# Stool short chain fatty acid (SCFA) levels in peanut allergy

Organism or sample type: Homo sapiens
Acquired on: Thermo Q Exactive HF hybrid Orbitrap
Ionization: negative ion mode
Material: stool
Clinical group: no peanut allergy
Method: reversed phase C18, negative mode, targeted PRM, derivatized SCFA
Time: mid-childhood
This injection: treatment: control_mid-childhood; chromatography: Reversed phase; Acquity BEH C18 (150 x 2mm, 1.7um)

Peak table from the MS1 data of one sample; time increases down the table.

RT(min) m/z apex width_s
6.34 350.0613 1.6e4 3
6.34 210.9835 1.3e4 56
6.34 199.8993 1.1e4 3
6.34 208.0361 1.1e4 2
6.34 259.9197 7.4e3 26
6.34 489.8719 7.3e3 37
6.34 166.9427 5.8e3 10
6.34 339.8851 1.3e4 66
6.34 345.0694 6.9e3 3
6.35 463.8968 7.2e3 46
6.35 178.9936 6.4e3 10
6.35 362.9416 5.8e3 15
6.35 392.8701 5.1e3 6
6.35 305.9181 1.6e4 65
6.35 230.9000 5.5e3 33
6.36 362.1842 2.6e4 3
6.36 396.0514 1.0e4 3
6.36 288.9014 5.8e3 3
6.36 215.0098 2.7e4 4
6.36 339.9117 9.4e3 23
6.36 227.9668 5.6e3 11
6.36 278.0787 5.3e3 2
6.37 212.0199 2.7e4 48
6.37 266.0788 8.7e3 3
6.37 188.8872 5.5e3 14
6.38 168.9056 8.1e3 8
6.38 204.9367 7.0e3 11
6.38 243.0107 6.9e3 9
6.38 250.8844 6.4e3 24
6.38 423.8438 6.0e3 6
6.38 300.9197 5.9e3 16
6.38 284.9548 6.2e3 8
6.38 300.9324 5.2e3 8
6.38 323.9097 5.1e3 6
6.38 229.9373 9.8e3 53
6.38 312.1399 6.2e3 3
6.38 249.9051 6.0e3 23
6.38 186.9335 5.9e3 13
6.38 177.9517 5.4e3 11
6.39 199.0973 5.7e3 22
6.39 263.8897 6.8e3 38
6.39 237.9562 5.4e3 5
6.40 163.0394 6.5e3 34
6.40 471.1378 5.7e3 2
6.40 160.8413 1.6e4 61
6.40 388.1006 1.1e4 3
6.40 252.9037 7.6e3 36
6.40 237.8977 6.9e3 56
6.40 183.9127 6.5e3 11
6.40 155.0706 6.1e3 19
6.40 310.8582 5.2e3 17
6.40 356.0743 5.2e3 4
6.40 316.8969 5.1e3 9
6.41 327.9217 2.4e4 137
6.41 174.9140 2.3e4 6
6.41 425.1324 9.9e3 2
6.41 410.0672 7.8e3 2
6.41 482.8126 5.2e3 10
6.41 310.0687 5.6e3 3
6.41 210.9293 5.5e3 3
6.41 237.9077 5.3e3 14
6.42 235.8612 1.5e4 7
6.42 396.8826 6.1e3 10
6.42 284.9324 6.6e3 11
6.42 189.0529 6.5e3 20
6.42 222.8859 5.8e3 9
6.42 268.0944 5.4e3 2
6.42 475.8606 5.2e3 13
6.42 442.8947 1.1e4 28
6.42 367.2185 5.8e3 2
6.42 288.9014 5.1e3 4
6.43 331.0819 7.2e3 3
6.43 481.8774 6.5e3 6
6.43 159.8861 8.7e3 38
6.43 168.9054 7.2e3 2
6.43 234.7616 6.2e3 25
6.44 362.1479 9.0e3 2
6.44 414.8907 7.4e3 40
6.44 344.9796 5.9e3 24
6.44 169.0864 5.5e3 4
6.44 447.9102 5.8e3 17
6.44 196.9436 5.4e3 9
6.45 174.9964 2.3e4 9
6.45 235.9901 1.5e4 9
6.45 181.0158 1.1e4 7
6.45 197.0429 6.1e3 13
6.45 231.9556 5.2e3 19
6.45 168.9197 5.1e3 10
6.46 210.9295 6.4e3 5
6.46 168.9050 5.4e3 2
6.46 174.9334 5.1e3 4
6.46 180.9306 7.3e3 2
6.47 325.1159 2.6e4 3
6.47 371.1215 1.6e4 3
6.47 388.1118 1.3e4 2
6.47 332.0506 1.1e4 3
6.47 384.8757 5.8e3 16
6.47 400.9101 5.7e3 3
6.48 361.0928 1.3e4 3
6.48 348.8598 6.6e3 28
6.48 243.0105 6.3e3 8
6.48 220.0727 7.9e3 4
6.49 327.0588 2.0e4 3
6.49 361.9619 6.6e3 3
6.49 380.0565 8.4e3 3
6.49 392.8702 5.1e3 6
6.50 323.9387 7.4e3 29
6.50 289.8907 5.5e3 6
6.50 291.8655 5.7e3 32
6.50 380.9234 5.5e3 3
6.50 390.8926 5.4e3 5
6.51 166.9427 5.1e3 3
6.51 193.9318 5.3e3 2
6.51 278.9714 5.2e3 4
6.52 235.8618 1.5e4 8
6.52 252.0991 9.4e3 3
6.52 207.9759 7.7e3 53
6.52 242.8763 6.3e3 24
6.52 168.9054 7.3e3 5
6.52 298.8749 5.3e3 7
6.52 308.9075 5.2e3 14
6.53 168.0020 1.4e4 36
6.53 400.9099 6.0e3 2
6.53 401.8831 5.1e3 6
6.53 363.8897 6.8e3 27
6.53 219.8625 5.4e3 7
6.53 361.1009 1.2e4 2
6.53 412.0982 9.7e3 3
6.53 266.0787 7.1e3 4
6.53 197.0428 6.2e3 15
6.53 354.1062 6.1e3 3
6.53 263.1505 5.6e3 1
6.53 318.9527 5.2e3 3
6.54 206.0570 3.3e4 2
6.54 344.1105 2.6e4 3
6.54 334.0818 1.5e4 3
6.54 236.0678 9.7e3 2
6.54 179.0345 6.4e3 41
6.54 354.8966 5.6e3 6
6.54 336.0788 5.6e3 2
6.54 303.9325 5.4e3 4
6.54 215.0097 2.3e4 2
6.54 423.8438 5.9e3 11
6.54 456.8795 5.1e3 6
6.55 339.9118 8.9e3 21
6.56 336.0415 6.1e3 2
6.56 254.0785 5.5e3 7
6.56 174.9142 2.3e4 7
6.56 207.8775 7.0e3 16
6.57 377.1950 1.5e4 3
6.57 259.9197 8.4e3 17
6.57 296.8907 5.6e3 22
6.57 237.9562 5.7e3 11
6.57 199.8992 1.4e4 5
6.57 154.8978 1.1e4 20
6.57 409.1373 8.0e3 2
6.57 214.9485 5.8e3 2
6.57 481.8776 5.6e3 17
6.57 464.8792 5.1e3 2
6.58 256.9374 5.4e3 28
6.58 312.9358 9.6e3 63
6.58 440.1908 8.9e3 2
6.58 171.0194 8.0e3 25
6.58 364.1999 7.0e3 2
6.59 180.8120 9.0e3 11
6.59 151.0393 7.5e3 62
6.59 230.7664 6.6e3 37
6.59 195.0659 1.3e4 3
6.59 199.8979 9.0e3 12
6.59 363.8765 5.4e3 6
6.59 345.8648 5.2e3 5
6.60 180.9307 6.6e3 2
6.60 278.9715 5.6e3 19
6.60 194.9664 5.6e3 17
6.60 306.0713 6.5e3 3
6.60 154.9275 6.5e3 54
6.60 310.8581 5.2e3 3
6.61 174.9969 2.2e4 5
6.61 199.8993 1.2e4 13
6.61 301.0795 8.9e3 3
6.61 454.1591 6.9e3 1
6.61 337.1162 1.0e4 2
6.61 362.1479 8.5e3 3
6.61 168.9055 6.7e3 8
6.61 243.0109 6.1e3 7
6.61 235.9908 1.5e4 4
6.61 181.0161 1.1e4 5
6.61 177.9517 5.3e3 19
6.62 384.0822 1.1e4 3
6.62 214.9485 6.2e3 14
6.62 369.9225 5.7e3 3
6.62 300.9196 5.2e3 4
6.62 430.0875 1.0e4 3
6.62 352.0713 9.4e3 3
6.62 164.8355 5.6e3 6
6.63 379.0904 1.9e4 3
6.63 171.9405 5.2e3 5
6.63 178.9936 5.2e3 6
6.64 174.9143 2.5e4 5
6.64 235.8616 1.6e4 5
